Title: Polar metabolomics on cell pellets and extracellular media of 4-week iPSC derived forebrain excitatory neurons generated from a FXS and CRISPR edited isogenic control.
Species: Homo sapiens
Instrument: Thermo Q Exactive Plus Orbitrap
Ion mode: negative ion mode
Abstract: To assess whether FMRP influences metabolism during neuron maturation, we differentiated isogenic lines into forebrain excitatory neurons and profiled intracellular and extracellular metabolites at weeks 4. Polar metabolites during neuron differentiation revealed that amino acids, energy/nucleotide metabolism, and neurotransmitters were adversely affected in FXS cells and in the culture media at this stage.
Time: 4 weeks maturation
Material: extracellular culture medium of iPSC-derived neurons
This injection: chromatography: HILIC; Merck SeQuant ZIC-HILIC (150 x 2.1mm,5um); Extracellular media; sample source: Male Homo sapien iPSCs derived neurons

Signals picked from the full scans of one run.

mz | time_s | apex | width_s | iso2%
213.186 | 419 | 1.1e5 | 44 | -
71.012 | 419 | 1.0e5 | 59 | -
149.071 | 419 | 9.9e4 | 9 | -
291.016 | 419 | 9.6e4 | 22 | -
181.051 | 419 | 9.3e4 | 6 | -
151.070 | 419 | 9.1e4 | 11 | -
172.062 | 420 | 5.7e5 | 26 | -
187.062 | 420 | 5.6e5 | 26 | -
160.051 | 420 | 5.4e5 | 11 | -
133.040 | 420 | 5.3e5 | 11 | -
173.083 | 420 | 5.3e5 | 11 | -
116.024 | 420 | 4.9e5 | 26 | -
184.062 | 420 | 3.8e5 | 11 | -
135.055 | 420 | 3.7e5 | 27 | -
158.046 | 420 | 3.6e5 | 11 | -
188.057 | 420 | 3.2e5 | 26 | -
161.082 | 420 | 3.2e5 | 11 | -
120.019 | 420 | 3.1e5 | 26 | -
174.067 | 420 | 3.0e5 | 27 | -
89.013 | 420 | 2.9e5 | 21 | -
174.078 | 420 | 2.7e5 | 26 | -
169.051 | 420 | 2.6e5 | 23 | -
178.061 | 420 | 2.6e5 | 27 | -
135.067 | 420 | 2.5e5 | 11 | -
200.057 | 420 | 2.4e5 | 11 | -
199.062 | 420 | 2.0e5 | 24 | -
177.041 | 420 | 1.9e5 | 11 | -
176.046 | 420 | 1.9e5 | 26 | -
100.984 | 420 | 1.9e5 | 83 | -
226.073 | 420 | 1.8e5 | 9 | -
185.046 | 420 | 1.7e5 | 10 | -
115.029 | 420 | 1.6e5 | 26 | -
213.078 | 420 | 1.6e5 | 24 | -
218.068 | 420 | 1.6e5 | 10 | -
232.084 | 420 | 1.5e5 | 12 | -
147.055 | 420 | 1.5e5 | 24 | -
267.100 | 420 | 1.4e5 | 17 | -
117.045 | 420 | 1.4e5 | 24 | -
189.041 | 420 | 1.4e5 | 10 | -
170.046 | 420 | 1.4e5 | 10 | -
135.038 | 420 | 1.2e5 | 23 | -
244.084 | 420 | 1.2e5 | 12 | -
160.070 | 420 | 1.1e5 | 7 | -
252.100 | 420 | 1.1e5 | 36 | -
258.100 | 420 | 1.1e5 | 20 | -
93.045 | 420 | 1.1e5 | 34 | -
259.095 | 420 | 1.1e5 | 13 | -
153.066 | 420 | 1.0e5 | 26 | -
282.111 | 420 | 1.0e5 | 10 | -
123.067 | 420 | 1.0e5 | 10 | -
215.057 | 420 | 1.0e5 | 7 | -
180.041 | 420 | 8.4e4 | 7 | -
94.003 | 422 | 5.2e5 | 13 | -
79.029 | 422 | 2.0e5 | 13 | -
97.003 | 422 | 1.8e5 | 11 | -
85.039 | 422 | 1.1e5 | 9 | -
119.048 | 422 | 8.8e4 | 10 | -
220.007 | 422 | 8.4e4 | 10 | -
121.028 | 423 | 5.9e5 | 61 | -
90.970 | 423 | 1.3e5 | 24 | -
83.013 | 423 | 1.1e5 | 44 | -
74.992 | 423 | 9.1e4 | 24 | -
117.019 | 425 | 3.4e5 | 4 | -
104.024 | 425 | 2.7e5 | 13 | -
162.959 | 425 | 2.4e5 | 19 | -
243.100 | 425 | 2.1e5 | 3 | -
229.084 | 425 | 1.6e5 | 3 | -
72.992 | 425 | 1.5e5 | 14 | -
167.057 | 425 | 1.5e5 | 21 | -
73.016 | 425 | 1.3e5 | 14 | -
167.020 | 425 | 1.2e5 | 10 | -
122.967 | 425 | 1.1e5 | 16 | -
266.116 | 425 | 1.0e5 | 13 | -
181.072 | 425 | 8.4e4 | 10 | -
164.038 | 426 | 1.9e5 | 17 | -
194.939 | 426 | 1.1e5 | 7 | -
80.010 | 426 | 1.0e5 | 24 | -
117.074 | 428 | 5.4e5 | 134 | -
142.916 | 429 | 8.8e4 | 7 | -
257.819 | 429 | 8.7e4 | 4 | -
78.918 | 431 | 7.3e5 | 13 | -
252.884 | 431 | 2.7e5 | 9 | -
255.822 | 431 | 1.0e5 | 5 | -
192.988 | 432 | 2.6e5 | 7 | -
164.835 | 432 | 1.5e5 | 12 | -
135.023 | 432 | 1.1e5 | 9 | -
138.019 | 432 | 8.5e4 | 19 | -
254.882 | 432 | 2.2e5 | 12 | -
140.071 | 433 | 2.1e5 | 13 | -
217.030 | 433 | 1.6e5 | 14 | -
334.992 | 433 | 1.5e5 | 9 | -
117.020 | 433 | 1.3e5 | 9 | -
109.003 | 433 | 1.2e5 | 6 | -
278.058 | 433 | 1.2e5 | 7 | -
172.051 | 433 | 1.1e5 | 9 | -
185.046 | 433 | 1.1e5 | 10 | -
190.062 | 433 | 1.0e5 | 7 | -
132.039 | 433 | 9.5e4 | 9 | -
194.985 | 433 | 9.1e4 | 6 | -
330.862 | 433 | 8.7e4 | 9 | -
